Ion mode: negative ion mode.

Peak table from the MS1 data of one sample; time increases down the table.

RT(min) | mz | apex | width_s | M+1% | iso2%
13.00 | 176.859 | 1.0e1 | 4 | - | -
13.01 | 187.851 | 6.1e0 | 4 | - | -
13.02 | 311.174 | 4.3e1 | 14 | - | -
13.02 | 134.896 | 2.1e1 | 17 | - | -
13.02 | 847.486 | 1.7e1 | 5 | - | -
13.03 | 486.284 | 2.8e1 | 8 | - | -
13.03 | 174.868 | 2.1e1 | 7 | - | -
13.03 | 102.932 | 1.0e1 | 8 | - | -
13.04 | 125.932 | 3.8e1 | 27 | 16 | -
13.04 | 705.455 | 3.6e1 | 13 | - | -
13.04 | 481.265 | 1.4e1 | 4 | - | -
13.05 | 112.987 | 1.6e1 | 5 | - | -
13.05 | 309.187 | 1.0e1 | 11 | - | -
13.06 | 270.874 | 6.1e0 | 4 | - | -
13.07 | 685.489 | 3.8e1 | 5 | - | -
13.07 | 114.938 | 2.5e1 | 15 | - | -
13.08 | 189.860 | 8.6e0 | 4 | - | -
13.08 | 713.178 | 8.1e0 | 5 | - | -
13.09 | 299.261 | 3.2e1 | 13 | - | -
13.09 | 172.866 | 1.2e1 | 4 | - | -
13.10 | 272.801 | 1.5e1 | 5 | - | -
13.11 | 102.950 | 2.4e1 | 5 | - | -
13.11 | 206.974 | 1.3e1 | 4 | - | -
13.11 | 145.932 | 1.1e1 | 7 | - | -
13.12 | 175.867 | 8.1e0 | 5 | - | -
13.12 | 190.925 | 6.1e0 | 5 | - | -
13.12 | 101.936 | 2.0e1 | 6 | - | -
13.12 | 118.928 | 1.1e1 | 7 | - | -
13.12 | 706.464 | 1.1e1 | 4 | - | -
13.13 | 481.261 | 1.4e1 | 4 | - | -
13.14 | 137.010 | 2.8e1 | 12 | - | -
13.16 | 687.510 | 9.4e0 | 4 | - | -
13.17 | 113.928 | 1.0e1 | 10 | - | -
13.17 | 741.483 | 1.1e1 | 5 | - | -
13.17 | 272.796 | 9.1e0 | 4 | - | -
13.18 | 187.858 | 9.1e0 | 4 | - | -
13.18 | 637.161 | 7.1e0 | 4 | - | -
13.19 | 831.493 | 8.1e0 | 4 | - | -
13.20 | 837.470 | 1.6e1 | 4 | - | -
13.20 | 127.930 | 5.1e0 | 4 | - | -
13.21 | 129.933 | 7.1e0 | 4 | - | -
13.22 | 183.016 | 9.1e0 | 4 | - | -
13.22 | 312.177 | 8.1e0 | 4 | - | -
13.22 | 641.417 | 7.1e0 | 7 | - | -
13.24 | 200.864 | 1.7e1 | 6 | - | -
13.24 | 101.933 | 1.6e1 | 7 | - | -
13.26 | 311.182 | 2.9e1 | 4 | - | -
13.26 | 176.867 | 8.1e0 | 4 | - | -
13.28 | 743.488 | 1.8e1 | 10 | - | -
13.28 | 847.480 | 1.9e1 | 4 | - | -
13.28 | 178.978 | 6.1e0 | 6 | - | -
13.29 | 925.265 | 5.1e0 | 6 | - | -
13.30 | 172.869 | 1.6e1 | 5 | - | -
13.30 | 206.981 | 1.1e1 | 4 | - | -
13.31 | 311.173 | 2.2e1 | 5 | - | -
13.31 | 112.989 | 1.3e1 | 11 | - | -
13.31 | 183.016 | 1.2e1 | 3 | - | -
13.32 | 137.013 | 3.1e1 | 16 | - | -
13.32 | 114.937 | 2.7e1 | 7 | - | -
13.33 | 187.856 | 8.1e0 | 4 | - | -
13.34 | 134.899 | 1.8e1 | 9 | - | -
13.34 | 174.868 | 1.7e1 | 9 | - | -
13.34 | 741.485 | 1.2e1 | 5 | - | -
13.34 | 189.852 | 6.1e0 | 4 | - | -
13.35 | 199.855 | 3.7e1 | 11 | - | -
13.36 | 708.493 | 1.2e1 | 3 | - | -
13.37 | 486.298 | 2.9e1 | 8 | - | -
13.37 | 113.931 | 1.3e1 | 3 | - | -
13.38 | 114.940 | 2.5e1 | 7 | - | -
13.38 | 200.861 | 2.0e1 | 7 | - | -
13.38 | 709.460 | 1.1e1 | 4 | - | -
13.38 | 430.793 | 5.1e0 | 5 | - | -
13.39 | 125.933 | 3.0e1 | 8 | - | -
13.39 | 686.493 | 3.0e1 | 5 | - | -
13.39 | 101.935 | 2.1e1 | 13 | - | -
13.39 | 112.989 | 1.1e1 | 3 | - | -
13.40 | 136.893 | 1.3e1 | 9 | - | -
13.40 | 451.364 | 1.2e1 | 2 | - | -
13.42 | 172.869 | 1.3e1 | 4 | - | -
13.42 | 178.985 | 8.1e0 | 4 | - | -
13.45 | 707.464 | 2.8e1 | 4 | - | -
13.45 | 118.932 | 1.7e1 | 8 | - | -
13.46 | 174.866 | 1.8e1 | 5 | - | -
13.46 | 113.927 | 1.4e1 | 6 | - | -
13.46 | 206.974 | 1.3e1 | 10 | - | -
13.47 | 200.866 | 1.4e1 | 5 | - | -
13.47 | 128.930 | 1.2e1 | 12 | - | -
13.47 | 299.255 | 8.1e0 | 4 | - | -
13.48 | 112.989 | 1.5e1 | 9 | - | -
13.49 | 706.452 | 1.5e1 | 4 | - | -
13.49 | 102.936 | 1.4e1 | 7 | - | -
13.49 | 172.864 | 1.1e1 | 5 | - | -
13.50 | 837.482 | 2.0e1 | 10 | - | -
13.50 | 465.357 | 9.1e0 | 4 | - | -
13.50 | 685.486 | 5.6e1 | 19 | - | -
13.51 | 125.931 | 3.7e1 | 11 | - | -
13.51 | 137.009 | 2.3e1 | 5 | - | -
13.51 | 311.173 | 1.7e1 | 3 | - | -
13.51 | 713.180 | 1.2e1 | 4 | - | -
13.51 | 162.983 | 1.0e1 | 10 | - | -
13.52 | 117.930 | 4.7e1 | 58 | - | -
13.53 | 102.952 | 1.3e1 | 2 | - | -
13.53 | 838.468 | 1.2e1 | 5 | - | -
13.54 | 199.854 | 2.9e1 | 4 | - | -
13.55 | 486.288 | 3.2e1 | 4 | - | -
13.55 | 200.862 | 2.0e1 | 5 | - | -
13.55 | 136.895 | 8.1e0 | 5 | - | -
13.55 | 642.407 | 6.1e0 | 4 | - | -
13.56 | 128.926 | 7.1e0 | 5 | - | -
13.56 | 104.931 | 6.1e0 | 6 | - | -
13.57 | 741.464 | 2.0e1 | 11 | - | -
13.58 | 137.014 | 2.6e1 | 6 | - | -
13.59 | 144.925 | 3.4e1 | 6 | - | -
13.59 | 101.936 | 1.7e1 | 5 | - | -
13.60 | 641.429 | 1.5e1 | 5 | - | -
13.60 | 173.932 | 6.1e0 | 5 | - | -
13.61 | 451.331 | 1.4e1 | 4 | - | -
13.62 | 486.281 | 2.9e1 | 6 | - | -
13.62 | 815.507 | 2.4e1 | 3 | - | -
13.62 | 134.900 | 1.3e1 | 3 | - | -
13.63 | 707.483 | 2.6e1 | 4 | - | -
13.63 | 344.864 | 1.0e1 | 6 | - | -
13.63 | 299.263 | 8.1e0 | 4 | - | -
13.64 | 325.190 | 1.3e1 | 4 | - | -
13.65 | 104.932 | 8.1e0 | 2 | - | -
13.66 | 200.862 | 2.1e1 | 4 | - | -
13.66 | 176.863 | 1.1e1 | 6 | - | -
13.67 | 685.491 | 5.5e1 | 5 | - | -
13.67 | 134.895 | 2.0e1 | 8 | - | -
13.67 | 144.928 | 3.9e1 | 4 | - | -
13.68 | 451.340 | 1.6e1 | 6 | - | -
13.68 | 189.860 | 1.0e1 | 5 | - | -
13.68 | 146.934 | 8.7e0 | 8 | - | -
13.69 | 686.492 | 3.3e1 | 6 | - | -
13.69 | 705.462 | 2.7e1 | 6 | - | -
13.70 | 685.479 | 6.2e1 | 10 | - | -
13.70 | 102.937 | 1.8e1 | 3 | - | -
13.70 | 112.990 | 1.8e1 | 4 | - | -
13.71 | 136.896 | 1.1e1 | 3 | - | -
13.72 | 199.855 | 3.1e1 | 9 | - | -
13.72 | 743.482 | 2.2e1 | 5 | - | -
13.72 | 681.561 | 6.1e0 | 5 | - | -
13.72 | 641.429 | 1.3e1 | 5 | - | -
13.72 | 713.198 | 8.1e0 | 5 | - | -
13.73 | 837.495 | 3.1e1 | 8 | - | -
13.74 | 123.905 | 6.1e0 | 5 | - | -
13.76 | 838.488 | 1.3e1 | 4 | - | -
13.76 | 141.928 | 6.1e0 | 4 | - | -
13.78 | 705.448 | 2.8e1 | 7 | - | -
13.78 | 707.476 | 2.7e1 | 6 | - | -
13.78 | 183.859 | 9.1e0 | 4 | - | -
13.78 | 137.011 | 2.8e1 | 50 | - | -
13.78 | 118.929 | 2.1e1 | 6 | - | -
13.78 | 113.929 | 1.5e1 | 14 | - | -
13.78 | 162.982 | 8.1e0 | 6 | - | -
13.81 | 101.935 | 2.0e1 | 10 | - | -
13.81 | 136.895 | 8.1e0 | 3 | - | -
13.82 | 134.899 | 2.2e1 | 10 | - | -
13.83 | 707.466 | 3.3e1 | 9 | - | -
13.83 | 686.484 | 2.4e1 | 6 | - | -
13.83 | 272.796 | 1.7e1 | 6 | - | -
13.84 | 831.524 | 7.2e0 | 4 | - | -
13.85 | 146.931 | 1.1e1 | 8 | - | -
13.85 | 128.930 | 8.1e0 | 4 | - | -
13.86 | 485.284 | 5.3e1 | 26 | - | -
13.86 | 145.931 | 1.2e1 | 4 | - | -
13.86 | 118.934 | 1.2e1 | 5 | - | -
13.87 | 113.926 | 1.4e1 | 7 | - | -
13.88 | 144.928 | 4.2e1 | 7 | - | -
13.88 | 273.794 | 5.1e0 | 6 | - | -
13.89 | 199.856 | 3.4e1 | 5 | - | -
13.89 | 101.932 | 1.9e1 | 7 | - | -
13.89 | 325.188 | 1.7e1 | 8 | - | -
13.89 | 270.864 | 6.1e0 | 5 | - | -
13.89 | 123.905 | 8.1e0 | 5 | - | -
13.91 | 114.936 | 2.8e1 | 13 | - | -
13.91 | 200.860 | 2.6e1 | 5 | - | -
13.91 | 743.504 | 2.4e1 | 5 | - | -
13.91 | 174.863 | 2.3e1 | 4 | - | -
13.92 | 447.259 | 1.2e1 | 4 | - | -
13.94 | 113.929 | 1.5e1 | 2 | - | -
13.94 | 706.445 | 1.1e1 | 5 | - | -
13.96 | 141.927 | 6.1e0 | 5 | - | -
13.97 | 172.867 | 1.4e1 | 6 | - | -
13.98 | 145.926 | 1.3e1 | 3 | - | -
13.98 | 839.501 | 1.0e1 | 4 | - | -
13.98 | 176.862 | 1.0e1 | 7 | - | -
13.99 | 705.454 | 3.8e1 | 18 | - | -
13.99 | 713.175 | 1.3e1 | 4 | - | -
13.99 | 199.858 | 3.2e1 | 4 | - | -
13.99 | 169.876 | 6.1e0 | 4 | - | -
14.00 | 134.896 | 2.3e1 | 8 | - | -
14.00 | 714.209 | 1.6e1 | 4 | - | -
14.00 | 217.869 | 1.2e1 | 5 | - | -
14.00 | 452.334 | 8.1e0 | 3 | - | -
14.00 | 300.878 | 7.1e0 | 6 | - | -
14.00 | 123.908 | 6.1e0 | 3 | - | -
14.01 | 102.942 | 2.3e1 | 4 | - | -
14.01 | 216.859 | 1.9e1 | 15 | - | -
14.01 | 126.935 | 1.0e1 | 4 | - | -
14.01 | 187.855 | 6.8e0 | 5 | - | -
14.02 | 486.291 | 1.4e1 | 2 | - | -
14.03 | 744.496 | 1.4e1 | 7 | - | -
14.06 | 223.035 | 8.1e0 | 6 | - | -
14.07 | 114.941 | 2.6e1 | 7 | - | -
14.08 | 707.473 | 3.0e1 | 6 | - | -
14.08 | 141.932 | 9.1e0 | 6 | - | -
14.08 | 477.191 | 7.1e0 | 4 | - | -
14.08 | 782.443 | 6.1e0 | 4 | - | -
14.08 | 469.219 | 4.1e0 | 3 | - | -
14.09 | 102.938 | 2.2e1 | 3 | - | -
14.10 | 477.202 | 7.1e0 | 7 | - | -
14.10 | 112.990 | 1.7e1 | 5 | - | -
14.10 | 169.872 | 6.1e0 | 7 | - | -
14.11 | 199.856 | 4.7e1 | 9 | - | -
14.11 | 447.261 | 2.8e1 | 6 | - | -
14.11 | 706.462 | 2.2e1 | 7 | - | -
14.11 | 101.934 | 2.1e1 | 9 | - | -
14.11 | 816.502 | 1.4e1 | 6 | - | -
14.12 | 114.937 | 3.0e1 | 3 | - | -
14.12 | 134.897 | 2.1e1 | 2 | - | -
14.13 | 839.493 | 1.1e1 | 7 | - | -
14.14 | 477.202 | 7.1e0 | 7 | - | -
14.14 | 841.509 | 7.1e0 | 4 | - | -
14.15 | 325.190 | 2.5e1 | 6 | - | -
14.15 | 706.448 | 1.4e1 | 6 | - | -
14.15 | 517.111 | 5.1e0 | 4 | - | -
14.16 | 465.342 | 2.0e1 | 9 | - | -
14.16 | 112.986 | 2.0e1 | 3 | - | -
14.17 | 838.502 | 1.5e1 | 5 | - | -
14.18 | 216.855 | 2.2e1 | 4 | - | -
14.18 | 172.864 | 1.1e1 | 6 | - | -
14.19 | 447.244 | 1.8e1 | 3 | - | -
14.21 | 114.941 | 2.6e1 | 5 | - | -
14.21 | 118.897 | 4.1e0 | 5 | - | -
14.22 | 686.491 | 4.1e1 | 15 | - | -
14.22 | 486.284 | 1.2e1 | 9 | - | -
14.22 | 201.861 | 9.1e0 | 3 | - | -
14.22 | 1092.359 | 6.1e0 | 6 | - | -
14.23 | 485.295 | 3.0e1 | 5 | - | -
14.23 | 743.485 | 3.0e1 | 7 | 62 | -
14.24 | 174.868 | 2.7e1 | 10 | - | -
14.24 | 102.937 | 2.3e1 | 8 | - | -
14.24 | 128.929 | 1.1e1 | 4 | - | -
14.25 | 216.860 | 2.3e1 | 5 | - | -
14.25 | 300.880 | 6.5e0 | 4 | - | -
14.26 | 741.459 | 2.1e1 | 3 | - | -
14.27 | 125.932 | 3.3e1 | 6 | - | -
14.27 | 113.929 | 1.6e1 | 3 | - | -
14.27 | 713.189 | 1.5e1 | 5 | - | -
14.28 | 272.793 | 1.7e1 | 4 | - | -
14.29 | 198.871 | 6.9e0 | 5 | - | -
14.30 | 171.876 | 9.1e0 | 5 | - | -
14.31 | 101.932 | 2.1e1 | 6 | - | -
14.31 | 816.497 | 1.5e1 | 9 | - | -
14.32 | 144.926 | 4.8e1 | 39 | - | -
14.32 | 706.465 | 1.9e1 | 6 | - | -
14.32 | 142.948 | 1.0e1 | 9 | - | -
14.32 | 200.861 | 3.1e1 | 21 | - | -
14.33 | 705.453 | 3.9e1 | 9 | - | -
14.36 | 114.939 | 3.1e1 | 8 | - | -
14.36 | 274.789 | 1.4e1 | 13 | - | -
14.36 | 839.482 | 1.2e1 | 6 | - | -
14.37 | 134.897 | 2.1e1 | 12 | - | -
14.37 | 697.486 | 1.9e1 | 4 | - | -
14.38 | 485.289 | 3.1e1 | 7 | - | -
14.38 | 815.504 | 2.2e1 | 6 | - | -
14.38 | 172.873 | 1.3e1 | 9 | - | -
14.39 | 183.863 | 1.0e1 | 10 | - | -
14.40 | 201.858 | 1.0e1 | 7 | - | -
14.41 | 686.499 | 4.1e1 | 7 | - | -
14.41 | 705.467 | 3.4e1 | 4 | - | -
14.41 | 113.927 | 1.4e1 | 3 | - | -
14.41 | 925.234 | 1.1e1 | 4 | - | -
14.41 | 184.873 | 9.1e0 | 3 | - | -
14.42 | 708.472 | 1.8e1 | 7 | - | -
14.43 | 741.484 | 2.2e1 | 8 | - | -
14.43 | 118.933 | 1.5e1 | 8 | - | -
14.43 | 743.483 | 3.0e1 | 5 | - | -
14.43 | 101.936 | 2.7e1 | 13 | - | -
14.43 | 353.212 | 1.8e1 | 9 | - | -
14.43 | 293.182 | 9.1e0 | 5 | - | -
14.44 | 447.253 | 2.6e1 | 6 | - | -
14.46 | 485.283 | 3.4e1 | 8 | - | -
14.46 | 114.936 | 2.3e1 | 8 | - | -
14.46 | 102.942 | 2.2e1 | 3 | - | -
14.47 | 200.859 | 3.4e1 | 2 | - | -
14.47 | 743.494 | 2.7e1 | 5 | - | -
14.47 | 123.907 | 9.1e0 | 4 | - | -
14.48 | 137.013 | 2.2e1 | 6 | - | -
14.48 | 473.322 | 9.1e0 | 6 | - | -
14.49 | 777.476 | 1.7e1 | 5 | - | -
14.50 | 838.490 | 1.9e1 | 3 | - | -
14.50 | 176.861 | 1.4e1 | 9 | - | -
14.50 | 713.169 | 1.4e1 | 4 | - | -
14.52 | 113.930 | 1.7e1 | 5 | - | -
14.54 | 815.512 | 2.4e1 | 4 | - | -
14.54 | 325.193 | 2.6e1 | 9 | - | -
14.54 | 192.937 | 7.1e0 | 5 | - | -
14.55 | 705.454 | 4.3e1 | 8 | - | -
14.56 | 216.855 | 2.3e1 | 10 | - | -
14.57 | 707.473 | 4.6e1 | 27 | - | -
14.57 | 485.293 | 3.5e1 | 6 | - | -
14.57 | 329.142 | 1.8e1 | 4 | - | -
14.57 | 118.935 | 1.7e1 | 3 | - | -
14.59 | 451.330 | 3.1e1 | 9 | - | -
14.60 | 653.407 | 2.0e1 | 4 | - | -
14.60 | 777.492 | 2.0e1 | 3 | - | -
14.60 | 655.425 | 4.7e1 | 5 | 46 | -
14.60 | 713.181 | 1.5e1 | 9 | - | -
14.61 | 176.863 | 1.6e1 | 4 | - | -
14.62 | 174.868 | 2.7e1 | 15 | - | -
14.62 | 452.336 | 1.0e1 | 4 | - | -
14.63 | 686.486 | 4.4e1 | 7 | - | -
14.63 | 101.934 | 3.0e1 | 15 | - | -
14.63 | 822.488 | 1.5e1 | 2 | - | -
14.64 | 815.509 | 1.8e1 | 5 | - | -
14.64 | 169.878 | 1.1e1 | 4 | - | -
14.65 | 714.188 | 8.7e0 | 6 | - | -
14.65 | 136.895 | 1.0e1 | 4 | - | -
14.66 | 142.940 | 1.0e1 | 11 | - | -
14.67 | 705.465 | 3.6e1 | 7 | - | -
14.67 | 437.343 | 1.3e1 | 4 | - | -
14.67 | 270.866 | 1.0e1 | 4 | - | -
14.68 | 112.988 | 2.8e1 | 14 | - | -
14.68 | 465.348 | 2.4e1 | 4 | - | -
14.69 | 200.857 | 3.3e1 | 4 | - | -
14.69 | 395.258 | 6.1e0 | 5 | - | -
14.70 | 272.791 | 1.5e1 | 3 | - | -
14.71 | 176.864 | 1.3e1 | 4 | - | -
14.72 | 741.464 | 1.9e1 | 7 | - | -
14.73 | 409.254 | 2.7e1 | 6 | - | -
14.74 | 697.494 | 2.5e1 | 11 | - | -
14.74 | 176.868 | 1.4e1 | 3 | - | -
14.75 | 199.855 | 5.1e1 | 13 | - | -
14.75 | 485.292 | 3.6e1 | 11 | - | -
14.75 | 201.861 | 1.6e1 | 8 | - | -
14.76 | 325.191 | 3.0e1 | 8 | - | -
14.76 | 145.933 | 1.4e1 | 4 | - | -
14.76 | 216.858 | 2.3e1 | 4 | - | -
14.77 | 686.499 | 5.3e1 | 4 | - | -
14.77 | 451.334 | 3.0e1 | 6 | - | -
14.77 | 708.475 | 2.1e1 | 12 | - | -
14.77 | 137.012 | 1.6e1 | 8 | - | -
14.79 | 201.869 | 1.8e1 | 4 | - | -
14.80 | 114.937 | 3.4e1 | 11 | - | -
14.80 | 113.929 | 2.4e1 | 12 | - | -
14.80 | 184.864 | 1.6e1 | 4 | - | -
14.80 | 713.173 | 1.4e1 | 4 | - | -
14.81 | 743.487 | 2.6e1 | 6 | - | -
14.82 | 698.508 | 1.6e1 | 8 | - | -
14.82 | 437.337 | 1.2e1 | 2 | - | -
14.82 | 146.926 | 1.1e1 | 6 | - | -
14.82 | 102.942 | 2.5e1 | 5 | - | -
14.82 | 118.930 | 1.9e1 | 3 | - | -
14.83 | 145.929 | 2.0e1 | 4 | - | -
14.83 | 708.490 | 1.9e1 | 4 | - | -
14.83 | 741.482 | 1.7e1 | 3 | - | -
14.85 | 136.888 | 1.0e1 | 6 | - | -
14.86 | 274.795 | 2.5e1 | 8 | - | -
14.86 | 822.472 | 1.0e1 | 4 | - | -
14.87 | 174.870 | 3.1e1 | 5 | - | -
14.88 | 102.937 | 2.5e1 | 7 | - | -
14.88 | 118.934 | 2.2e1 | 2 | - | -
14.88 | 617.386 | 9.1e0 | 7 | - | -
14.89 | 325.193 | 2.9e1 | 6 | - | -
14.89 | 197.863 | 1.3e1 | 6 | - | -
14.90 | 684.505 | 1.1e1 | 4 | - | -
14.91 | 200.862 | 6.0e1 | 16 | - | -
14.91 | 199.853 | 5.2e1 | 2 | - | -
14.91 | 686.498 | 4.3e1 | 7 | - | -
14.92 | 451.339 | 3.3e1 | 8 | - | -
14.92 | 127.932 | 1.3e1 | 5 | - | -
14.92 | 532.103 | 9.1e0 | 2 | - | -
14.93 | 141.929 | 1.3e1 | 7 | - | -
14.93 | 102.953 | 1.2e1 | 5 | - | -
14.93 | 214.865 | 9.8e0 | 3 | - | -
14.95 | 452.336 | 1.5e1 | 2 | - | -
14.95 | 763.572 | 9.5e0 | 5 | - | -
14.97 | 707.479 | 5.1e1 | 3 | - | -
14.97 | 679.421 | 1.0e1 | 4 | - | -
14.98 | 134.901 | 3.1e1 | 3 | - | -
14.98 | 465.345 | 3.1e1 | 2 | - | -
14.98 | 697.478 | 3.0e1 | 5 | - | -
14.98 | 815.505 | 2.0e1 | 6 | - | -
14.98 | 169.877 | 1.7e1 | 6 | - | -
14.98 | 485.286 | 3.4e1 | 8 | - | -
14.99 | 705.462 | 4.4e1 | 11 | - | -
15.00 | 743.490 | 3.9e1 | 3 | - | -
15.01 | 708.468 | 2.4e1 | 6 | - | -
15.01 | 742.478 | 2.2e1 | 5 | - | -
15.01 | 486.293 | 1.4e1 | 4 | - | -
15.01 | 965.818 | 8.6e0 | 4 | - | -
15.02 | 1105.865 | 2.3e1 | 6 | - | -
15.02 | 687.496 | 2.0e1 | 4 | - | -
15.02 | 816.535 | 1.6e1 | 4 | - | -
15.03 | 276.799 | 2.1e1 | 4 | - | -
15.04 | 174.872 | 4.0e1 | 7 | - | -
15.04 | 815.479 | 2.5e1 | 6 | - | -
15.06 | 697.510 | 2.7e1 | 5 | - | -
